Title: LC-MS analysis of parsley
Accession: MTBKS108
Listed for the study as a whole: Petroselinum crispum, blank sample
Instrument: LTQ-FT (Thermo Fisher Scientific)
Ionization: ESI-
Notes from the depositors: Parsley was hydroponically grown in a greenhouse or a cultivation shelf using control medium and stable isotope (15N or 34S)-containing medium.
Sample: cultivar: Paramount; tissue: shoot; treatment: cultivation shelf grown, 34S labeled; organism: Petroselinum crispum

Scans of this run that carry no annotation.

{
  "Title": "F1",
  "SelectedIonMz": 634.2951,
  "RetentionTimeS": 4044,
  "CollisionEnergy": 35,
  "ms2": {"236.2364": 43,"254.0543": 237,"272.0794": 999,"299.2217": 49,"308.2339": 59,"361.2681": 246,"505.9787": 49,"557.3836": 41,"575.4683": 36,"587.7110": 121,"590.2047": 49,"603.3543": 75,"615.6175": 59,"616.3167": 64}
}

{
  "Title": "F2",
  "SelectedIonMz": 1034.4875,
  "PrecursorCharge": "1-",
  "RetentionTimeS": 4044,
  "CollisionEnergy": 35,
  "ms2": {"290.3081": 174,"308.1296": 999,"641.5408": 167,"701.9128": 169,"823.7067": 200,"843.8083": 133,"879.4319": 154,"928.7625": 205,"954.4426": 301,"972.6992": 639,"1002.5262": 143,"1015.0836": 198,"1016.0103": 347,"1016.6917": 766}
}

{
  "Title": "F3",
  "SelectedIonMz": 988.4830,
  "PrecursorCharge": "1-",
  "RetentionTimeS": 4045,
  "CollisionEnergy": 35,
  "ms2": {"290.3521": 28,"308.2248": 999,"546.4933": 111,"681.2743": 43,"773.2629": 39,"824.6339": 55,"882.8031": 39,"926.7672": 150,"938.4048": 39,"943.2539": 106,"944.7605": 79,"947.4646": 119,"968.0940": 36,"970.3462": 488}
}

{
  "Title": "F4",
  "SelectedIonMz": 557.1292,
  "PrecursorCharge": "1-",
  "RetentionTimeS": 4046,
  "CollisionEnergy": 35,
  "ms2": {"349.0374": 22,"471.1144": 29,"513.2059": 999,"539.5602": 20}
}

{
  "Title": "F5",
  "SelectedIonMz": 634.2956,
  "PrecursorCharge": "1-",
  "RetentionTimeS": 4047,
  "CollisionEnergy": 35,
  "ms2": {"210.1629": 37,"254.0834": 224,"272.1649": 999,"299.2067": 61,"308.1371": 28,"361.1819": 145,"585.6545": 20,"588.0355": 34,"590.0402": 23,"603.4037": 75,"616.2237": 92}
}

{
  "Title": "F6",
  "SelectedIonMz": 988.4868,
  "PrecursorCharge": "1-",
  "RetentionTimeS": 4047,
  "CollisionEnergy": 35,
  "ms2": {"290.0983": 116,"306.2354": 130,"308.0982": 999,"546.1307": 54,"580.4281": 149,"674.3796": 34,"708.6565": 125,"875.5808": 54,"890.6135": 93,"920.4281": 106,"926.6693": 202,"944.6414": 48,"970.5127": 491}
}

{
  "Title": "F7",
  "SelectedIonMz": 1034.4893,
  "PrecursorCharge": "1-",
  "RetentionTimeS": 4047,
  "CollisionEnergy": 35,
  "ms2": {"308.1111": 999,"430.0720": 147,"489.0479": 102,"699.6084": 147,"725.5687": 869,"905.7682": 302,"914.6323": 466,"945.1558": 230,"947.0637": 225,"953.8269": 186,"966.2732": 172,"972.5468": 342,"998.5425": 711,"1016.3966": 970}
}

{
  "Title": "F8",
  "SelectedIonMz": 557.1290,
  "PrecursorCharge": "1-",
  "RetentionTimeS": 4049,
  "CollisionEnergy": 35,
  "ms2": {"349.1584": 23,"471.2454": 68,"513.2232": 999,"523.6322": 23}
}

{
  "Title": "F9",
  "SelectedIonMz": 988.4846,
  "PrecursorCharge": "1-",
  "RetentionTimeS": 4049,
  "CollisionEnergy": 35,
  "ms2": {"290.1544": 94,"293.1974": 27,"306.1877": 50,"308.1377": 999,"564.6150": 104,"657.8119": 43,"724.3669": 57,"732.6172": 37,"912.5630": 40,"926.5891": 323,"944.6505": 58,"970.2797": 329,"973.0525": 82}
}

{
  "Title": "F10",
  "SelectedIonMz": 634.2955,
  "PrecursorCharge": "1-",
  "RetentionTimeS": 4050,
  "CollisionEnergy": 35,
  "ms2": {"210.1280": 69,"254.1743": 339,"272.1188": 999,"299.2647": 43,"361.2314": 255,"554.3781": 23,"590.4415": 32,"593.3985": 38,"616.2336": 66}
}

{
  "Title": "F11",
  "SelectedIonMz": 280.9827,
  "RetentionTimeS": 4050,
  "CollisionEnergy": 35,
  "ms2": {"142.9883": 173,"172.9588": 148,"183.1807": 108,"193.0420": 76,"204.7604": 63,"219.2308": 63,"223.2187": 77,"235.1543": 399,"237.2171": 469,"245.2457": 125,"247.1226": 72,"253.2683": 53,"263.2048": 999,"265.0041": 531}
}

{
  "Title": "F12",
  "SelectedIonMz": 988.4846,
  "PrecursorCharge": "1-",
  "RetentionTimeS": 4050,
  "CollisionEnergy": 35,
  "ms2": {"308.0595": 999,"309.0924": 208,"617.3739": 169,"619.6306": 31,"680.3133": 55,"707.5220": 59,"927.6946": 91,"928.6239": 47,"945.2815": 32,"952.9042": 56,"953.8823": 31,"966.8043": 277,"970.2378": 129,"971.3210": 179}
}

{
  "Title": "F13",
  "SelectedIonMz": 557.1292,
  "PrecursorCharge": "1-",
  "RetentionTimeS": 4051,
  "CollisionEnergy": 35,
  "ms2": {"349.1918": 32,"471.1629": 20,"513.2410": 999}
}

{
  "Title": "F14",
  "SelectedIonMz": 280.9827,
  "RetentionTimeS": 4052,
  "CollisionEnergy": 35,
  "ms2": {"96.9698": 111,"136.9930": 149,"143.1027": 229,"155.0267": 45,"167.1236": 77,"169.0562": 63,"210.9946": 70,"218.8886": 79,"223.2010": 54,"235.0317": 141,"237.0600": 326,"253.1723": 135,"263.2111": 999,"265.2059": 335}
}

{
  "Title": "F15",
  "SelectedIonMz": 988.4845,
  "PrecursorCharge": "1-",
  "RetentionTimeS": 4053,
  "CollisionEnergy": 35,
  "ms2": {"290.0500": 167,"308.1913": 999,"309.1781": 190,"383.3718": 40,"508.8077": 63,"607.5609": 86,"676.5854": 69,"858.9188": 37,"874.7433": 59,"920.9464": 73,"944.9093": 61,"946.2703": 52,"971.0493": 71,"972.5708": 100}
}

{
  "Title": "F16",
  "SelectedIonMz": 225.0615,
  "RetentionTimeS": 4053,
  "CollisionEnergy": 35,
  "ms2": {"125.0483": 24,"141.1487": 20,"163.1426": 43,"165.0299": 45,"179.1131": 515,"181.1468": 81,"183.0417": 24,"205.2355": 29,"207.0921": 999,"208.9735": 24}
}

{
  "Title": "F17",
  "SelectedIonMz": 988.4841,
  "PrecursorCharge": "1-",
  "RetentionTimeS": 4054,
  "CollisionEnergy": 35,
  "ms2": {"306.1895": 103,"308.1198": 999,"397.3174": 131,"593.4629": 72,"658.4791": 83,"757.4551": 102,"851.4167": 110,"866.2726": 80,"927.7039": 154,"931.3734": 72,"966.7230": 208,"967.4395": 104,"970.5315": 192,"971.3555": 105}
}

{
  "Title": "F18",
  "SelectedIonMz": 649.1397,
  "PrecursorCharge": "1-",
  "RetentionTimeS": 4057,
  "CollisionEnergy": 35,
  "ms2": {"459.2886": 48,"465.2666": 204,"483.4047": 82,"497.6658": 34,"544.4580": 37,"562.3151": 66,"567.9542": 35,"586.5766": 43,"588.0954": 60,"589.2972": 49,"604.2734": 202,"605.3536": 265,"606.3736": 999,"635.4424": 46}
}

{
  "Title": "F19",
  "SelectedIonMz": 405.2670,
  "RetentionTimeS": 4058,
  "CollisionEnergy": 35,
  "ms2": {"320.9277": 21,"341.4067": 217,"342.9438": 22,"359.2412": 999,"361.2155": 97,"369.4081": 27,"387.2542": 119}
}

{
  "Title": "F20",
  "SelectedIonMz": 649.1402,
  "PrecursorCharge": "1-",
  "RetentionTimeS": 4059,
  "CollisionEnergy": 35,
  "ms2": {"299.6836": 66,"319.2668": 86,"465.3210": 370,"466.3376": 82,"467.6640": 68,"468.2893": 70,"563.1845": 64,"600.0388": 151,"604.3615": 146,"605.0996": 186,"606.2385": 999,"617.7661": 124,"631.6232": 229,"632.4534": 105}
}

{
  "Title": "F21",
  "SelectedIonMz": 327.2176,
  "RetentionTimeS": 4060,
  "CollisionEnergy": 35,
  "ms2": {"157.0910": 177,"171.1606": 283,"197.1076": 196,"201.1074": 783,"209.0901": 73,"223.1166": 77,"247.1200": 70,"248.9935": 43,"273.2329": 140,"281.2299": 101,"283.1374": 64,"291.3005": 662,"309.2803": 999,"311.8923": 74}
}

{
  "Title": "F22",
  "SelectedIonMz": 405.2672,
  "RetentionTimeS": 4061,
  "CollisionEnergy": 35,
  "ms2": {"153.0138": 35,"313.3052": 20,"319.3572": 27,"331.1212": 32,"341.3008": 480,"351.2902": 23,"359.2239": 999,"387.2494": 176}
}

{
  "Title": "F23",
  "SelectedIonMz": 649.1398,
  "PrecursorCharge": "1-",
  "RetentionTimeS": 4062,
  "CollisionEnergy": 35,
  "ms2": {"291.1493": 60,"325.2744": 41,"329.0778": 152,"329.6812": 60,"465.4796": 155,"466.2903": 47,"588.7261": 83,"601.8212": 124,"603.8310": 57,"606.1486": 999,"612.0797": 58,"617.4266": 47,"630.9280": 190,"631.6978": 82}
}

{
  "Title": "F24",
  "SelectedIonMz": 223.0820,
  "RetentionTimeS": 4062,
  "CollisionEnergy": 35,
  "ms2": {"163.0018": 999,"179.1382": 21,"181.0261": 35,"205.1038": 54,"206.9310": 23}
}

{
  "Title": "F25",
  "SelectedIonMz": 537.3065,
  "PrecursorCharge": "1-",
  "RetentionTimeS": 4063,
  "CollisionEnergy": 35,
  "ms2": {"229.2770": 26,"231.2007": 999,"331.1332": 25,"343.3491": 53,"351.3282": 42,"357.4100": 32,"359.1854": 39,"373.1639": 32,"421.4636": 41,"447.2388": 36,"450.3640": 84,"457.5139": 25,"477.4658": 76,"519.4210": 255}
}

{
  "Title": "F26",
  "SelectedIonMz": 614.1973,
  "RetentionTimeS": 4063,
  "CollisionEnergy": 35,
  "ms2": {"276.0047": 510,"388.4307": 315,"442.3091": 470,"458.1373": 376,"488.0298": 694,"568.0090": 468,"569.0427": 526,"570.4468": 999,"571.5584": 355,"577.9089": 367,"581.3158": 374,"593.5515": 385,"595.2050": 496,"596.2769": 825}
}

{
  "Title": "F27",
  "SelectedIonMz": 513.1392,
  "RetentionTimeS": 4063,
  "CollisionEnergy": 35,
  "ms2": {"162.9775": 640,"243.1812": 115,"272.3269": 72,"283.2705": 82,"325.1506": 84,"339.3104": 115,"349.2199": 999,"365.2836": 206,"408.9918": 77,"415.3739": 120,"428.9315": 186,"467.0640": 225,"469.2287": 581,"495.1107": 152}
}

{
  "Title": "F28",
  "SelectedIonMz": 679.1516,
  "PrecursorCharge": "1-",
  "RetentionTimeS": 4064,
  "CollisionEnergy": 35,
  "ms2": {"635.2138": 999}
}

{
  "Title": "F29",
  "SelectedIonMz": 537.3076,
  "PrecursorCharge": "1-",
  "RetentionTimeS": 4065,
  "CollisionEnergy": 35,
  "ms2": {"167.1280": 30,"224.9122": 36,"229.2167": 81,"231.1403": 999,"291.0750": 35,"343.1166": 48,"359.3548": 145,"407.2314": 29,"439.0001": 29,"457.3623": 57,"491.0688": 41,"493.3564": 54,"501.4326": 111,"519.3244": 479}
}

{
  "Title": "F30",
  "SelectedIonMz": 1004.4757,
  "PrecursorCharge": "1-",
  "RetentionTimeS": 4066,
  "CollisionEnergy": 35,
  "ms2": {"290.0885": 88,"308.1239": 999,"527.4046": 63,"631.4991": 38,"648.1721": 45,"674.2723": 50,"827.5012": 226,"828.5883": 80,"876.5570": 40,"942.8751": 63,"960.1749": 69,"976.4150": 81,"981.9939": 86,"986.2723": 58}
}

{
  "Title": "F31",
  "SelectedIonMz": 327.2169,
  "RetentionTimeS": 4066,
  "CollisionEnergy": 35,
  "ms2": {"165.0512": 54,"171.1419": 113,"181.0754": 70,"182.9179": 62,"197.0750": 326,"199.2093": 73,"201.1546": 297,"209.1823": 134,"212.9212": 101,"215.0909": 72,"281.0863": 80,"283.2572": 220,"309.2324": 999,"311.2327": 66}
}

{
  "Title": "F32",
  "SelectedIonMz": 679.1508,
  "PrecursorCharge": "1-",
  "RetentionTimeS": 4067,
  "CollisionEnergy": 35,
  "ms2": {"408.9720": 24,"471.3595": 21,"635.2136": 999,"635.9035": 40,"646.4305": 42,"647.1802": 24,"661.2888": 23,"669.7133": 24}
}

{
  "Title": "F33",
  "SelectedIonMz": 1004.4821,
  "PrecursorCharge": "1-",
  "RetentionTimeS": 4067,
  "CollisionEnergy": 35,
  "ms2": {"300.0569": 76,"306.0963": 77,"308.1193": 999,"733.2602": 58,"775.4446": 73,"781.0353": 66,"827.6361": 59,"828.8132": 146,"941.8121": 50,"942.4281": 69,"960.3884": 60,"981.1815": 71,"985.6133": 96,"1000.7798": 98}
}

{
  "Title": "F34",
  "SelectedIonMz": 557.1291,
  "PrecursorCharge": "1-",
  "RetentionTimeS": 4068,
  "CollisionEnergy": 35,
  "ms2": {"472.2902": 24,"478.7327": 23,"497.9012": 58,"514.1965": 999,"528.5239": 21,"540.4326": 20}
}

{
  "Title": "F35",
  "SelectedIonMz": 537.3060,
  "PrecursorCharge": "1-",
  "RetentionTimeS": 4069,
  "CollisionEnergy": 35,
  "ms2": {"229.1418": 60,"231.1547": 999,"359.2834": 139,"371.4379": 34,"411.2645": 29,"450.2177": 23,"490.8551": 48,"493.3708": 45,"501.2758": 127,"519.4730": 294}
}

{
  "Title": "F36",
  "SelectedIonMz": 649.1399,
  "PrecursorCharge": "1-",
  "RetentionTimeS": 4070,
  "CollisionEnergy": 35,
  "ms2": {"275.2767": 31,"465.5406": 58,"483.4579": 44,"527.1707": 24,"563.5358": 38,"565.1645": 21,"577.3493": 26,"578.1455": 27,"597.4832": 28,"605.2062": 999,"631.2282": 59,"634.3488": 21,"639.8608": 63}
}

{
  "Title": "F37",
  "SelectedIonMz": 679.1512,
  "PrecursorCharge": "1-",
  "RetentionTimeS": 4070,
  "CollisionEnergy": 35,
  "ms2": {"633.3453": 31,"635.2986": 999,"661.2668": 34}
}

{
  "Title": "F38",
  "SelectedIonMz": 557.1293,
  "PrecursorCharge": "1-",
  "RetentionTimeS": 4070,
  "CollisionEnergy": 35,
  "ms2": {"193.0216": 31,"344.0036": 24,"349.1399": 38,"350.1178": 66,"419.4565": 27,"429.1018": 35,"472.2491": 111,"478.5143": 23,"511.0472": 28,"512.3221": 28,"513.5796": 158,"514.2187": 999,"539.6630": 39,"540.4100": 29}
}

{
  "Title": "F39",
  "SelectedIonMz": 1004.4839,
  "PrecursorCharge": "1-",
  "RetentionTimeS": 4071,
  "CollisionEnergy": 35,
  "ms2": {"287.9508": 40,"308.2147": 999,"551.3939": 90,"645.7264": 104,"681.9846": 76,"721.8789": 59,"743.7647": 42,"768.5269": 148,"781.8395": 61,"828.6401": 66,"864.9886": 133,"919.9266": 132,"986.0796": 194,"986.7531": 79}
}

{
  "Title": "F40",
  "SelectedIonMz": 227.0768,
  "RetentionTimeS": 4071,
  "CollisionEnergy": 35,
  "ms2": {"165.0419": 98,"180.9900": 999,"183.1655": 181,"191.0059": 26,"196.9356": 21,"207.0108": 189,"209.1030": 260,"211.1749": 30}
}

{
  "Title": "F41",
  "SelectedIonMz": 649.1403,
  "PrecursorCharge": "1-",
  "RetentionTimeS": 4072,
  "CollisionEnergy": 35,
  "ms2": {"465.3444": 40,"605.3850": 999,"616.3267": 24,"625.8578": 34,"630.8445": 40,"631.4695": 48}
}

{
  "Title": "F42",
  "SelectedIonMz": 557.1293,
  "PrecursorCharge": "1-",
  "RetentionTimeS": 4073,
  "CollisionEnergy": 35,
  "ms2": {"325.3037": 28,"343.7670": 23,"470.4118": 75,"472.2086": 43,"513.4335": 84,"514.2947": 999,"539.3312": 28,"540.3183": 34}
}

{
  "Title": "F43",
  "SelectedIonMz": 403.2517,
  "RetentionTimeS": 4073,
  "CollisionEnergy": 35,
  "ms2": {"157.0890": 69,"270.3036": 67,"289.1445": 64,"315.2942": 55,"317.3777": 77,"331.3183": 135,"339.3885": 819,"343.3689": 121,"357.1981": 999,"359.1629": 332,"371.1642": 322,"385.2268": 412,"394.2075": 54,"397.3228": 63}
}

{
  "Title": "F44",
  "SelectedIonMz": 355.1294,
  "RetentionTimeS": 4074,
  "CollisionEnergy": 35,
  "ms2": {"136.0803": 70,"162.0618": 93,"206.1273": 360,"207.0906": 30,"218.0910": 52,"283.1513": 134,"309.0432": 46,"311.2521": 522,"319.2670": 29,"327.2908": 999,"328.2288": 41,"337.3293": 186,"339.1294": 93}
}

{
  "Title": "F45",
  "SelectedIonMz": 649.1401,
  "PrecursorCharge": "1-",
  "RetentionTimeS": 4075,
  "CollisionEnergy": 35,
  "ms2": {"329.2844": 27,"436.1916": 22,"465.4446": 60,"503.5818": 24,"550.3848": 41,"565.2226": 28,"574.5052": 22,"602.6750": 45,"605.3353": 999,"617.2673": 22,"627.5167": 25,"631.1641": 57}
}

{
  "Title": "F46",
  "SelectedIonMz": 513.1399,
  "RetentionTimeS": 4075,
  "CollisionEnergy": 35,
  "ms2": {"163.0164": 538,"289.1213": 51,"305.3231": 98,"325.1026": 39,"327.1959": 36,"334.7844": 80,"349.2303": 999,"411.2348": 52,"443.3923": 33,"454.3038": 39,"457.3942": 46,"467.3850": 96,"469.2451": 316,"495.0482": 34}
}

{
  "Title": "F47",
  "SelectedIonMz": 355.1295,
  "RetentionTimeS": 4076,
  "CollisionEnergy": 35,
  "ms2": {"136.0935": 60,"162.0135": 100,"206.0905": 349,"283.2634": 130,"309.0417": 53,"311.1597": 521,"312.2768": 25,"327.2713": 999,"336.2574": 51,"337.3116": 170,"339.1823": 73}
}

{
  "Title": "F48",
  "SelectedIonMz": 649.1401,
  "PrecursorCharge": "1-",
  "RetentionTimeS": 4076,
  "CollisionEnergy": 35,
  "ms2": {"313.1658": 330,"401.1319": 235,"402.4888": 284,"465.5312": 540,"471.4494": 294,"510.4341": 430,"549.4756": 285,"555.2025": 218,"591.3322": 300,"604.3519": 258,"605.2881": 302,"606.4597": 729,"607.4197": 919,"633.2429": 999}
}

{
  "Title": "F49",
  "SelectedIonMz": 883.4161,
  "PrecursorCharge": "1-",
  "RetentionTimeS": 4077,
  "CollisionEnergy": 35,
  "ms2": {"480.3674": 645,"545.2389": 489,"560.6346": 452,"587.3801": 547,"645.3948": 637,"681.4886": 625,"687.1084": 548,"834.1445": 796,"836.3316": 480,"838.3919": 538,"839.0769": 656,"842.4619": 999,"850.9271": 868,"864.6766": 968}
}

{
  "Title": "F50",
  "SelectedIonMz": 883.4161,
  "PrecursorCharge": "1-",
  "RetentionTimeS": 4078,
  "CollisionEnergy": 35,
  "ms2": {"471.9543": 358,"534.2816": 120,"690.0679": 357,"739.6924": 297,"753.0552": 206,"754.1568": 624,"756.1000": 303,"793.9384": 223,"799.4366": 121,"836.6783": 407,"839.9211": 917,"848.3624": 564,"865.6875": 999,"866.3146": 328}
}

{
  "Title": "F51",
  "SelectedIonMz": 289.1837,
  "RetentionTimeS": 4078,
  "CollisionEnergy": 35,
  "ms2": {"271.2667": 999,"273.1633": 25}
}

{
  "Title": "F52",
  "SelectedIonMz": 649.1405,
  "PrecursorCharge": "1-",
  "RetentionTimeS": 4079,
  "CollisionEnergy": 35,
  "ms2": {"329.3032": 184,"385.7950": 193,"391.4116": 393,"441.4808": 131,"445.2936": 474,"452.5551": 136,"471.4324": 314,"489.3614": 523,"566.9124": 310,"604.6541": 816,"606.6704": 278,"607.2772": 999,"619.4619": 184,"633.3246": 405}
}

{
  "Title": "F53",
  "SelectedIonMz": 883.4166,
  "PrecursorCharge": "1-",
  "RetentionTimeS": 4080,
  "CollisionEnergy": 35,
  "ms2": {"506.2401": 253,"525.6913": 640,"546.5283": 250,"687.6906": 230,"711.0603": 457,"717.6913": 295,"725.2891": 260,"798.6907": 275,"824.5653": 250,"835.8227": 886,"839.2750": 999,"840.7808": 339,"864.6141": 240,"865.3811": 339}
}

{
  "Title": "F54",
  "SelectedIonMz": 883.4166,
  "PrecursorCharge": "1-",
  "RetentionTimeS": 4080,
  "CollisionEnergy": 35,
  "ms2": {"308.2007": 264,"488.4045": 319,"545.8260": 444,"565.1409": 252,"612.4532": 400,"740.2733": 295,"756.1926": 391,"794.1504": 760,"823.6718": 212,"837.9521": 556,"840.5020": 999,"848.2476": 178,"865.4400": 591,"866.9713": 505}
}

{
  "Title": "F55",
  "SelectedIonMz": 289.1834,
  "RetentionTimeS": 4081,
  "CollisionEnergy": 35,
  "ms2": {"271.2150": 999,"273.2086": 36}
}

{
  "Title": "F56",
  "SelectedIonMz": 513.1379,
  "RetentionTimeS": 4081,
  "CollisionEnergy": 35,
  "ms2": {"163.0970": 346,"277.2175": 76,"306.7127": 33,"349.1910": 999,"409.1122": 44,"444.8392": 32,"451.2595": 135,"455.1030": 33,"467.2015": 125,"467.8851": 31,"469.2463": 237,"471.1327": 45,"481.3348": 47,"495.4742": 73}
}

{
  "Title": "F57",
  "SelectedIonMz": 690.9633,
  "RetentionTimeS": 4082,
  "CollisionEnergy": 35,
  "ms2": {"285.2668": 306,"418.4363": 267,"551.1506": 333,"568.3308": 694,"588.3868": 263,"631.5787": 328,"644.5180": 781,"646.2186": 695,"646.8286": 923,"654.2661": 260,"668.4208": 270,"672.3946": 628,"673.3191": 382,"681.5287": 999}
}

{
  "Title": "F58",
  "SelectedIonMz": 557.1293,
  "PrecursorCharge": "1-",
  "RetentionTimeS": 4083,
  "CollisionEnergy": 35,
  "ms2": {"348.9241": 36,"471.2625": 31,"513.1786": 999}
}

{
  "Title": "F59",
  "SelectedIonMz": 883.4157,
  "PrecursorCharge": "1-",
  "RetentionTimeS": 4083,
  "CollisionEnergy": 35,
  "ms2": {"295.1673": 269,"729.6957": 250,"753.5152": 282,"803.0681": 438,"820.3588": 410,"821.2803": 301,"822.0300": 275,"836.7901": 270,"839.0833": 999,"840.0700": 453,"845.5633": 828,"851.3549": 917,"864.9592": 443,"865.5654": 360}
}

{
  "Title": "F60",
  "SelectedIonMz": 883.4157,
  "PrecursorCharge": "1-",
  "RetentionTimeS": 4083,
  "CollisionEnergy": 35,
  "ms2": {"271.1417": 377,"398.4184": 848,"548.4305": 258,"630.2688": 470,"692.1889": 470,"718.3787": 979,"736.8528": 469,"738.1289": 383,"769.0823": 999,"800.1428": 426,"837.6586": 285,"838.6417": 370,"839.3330": 318,"862.1845": 267}
}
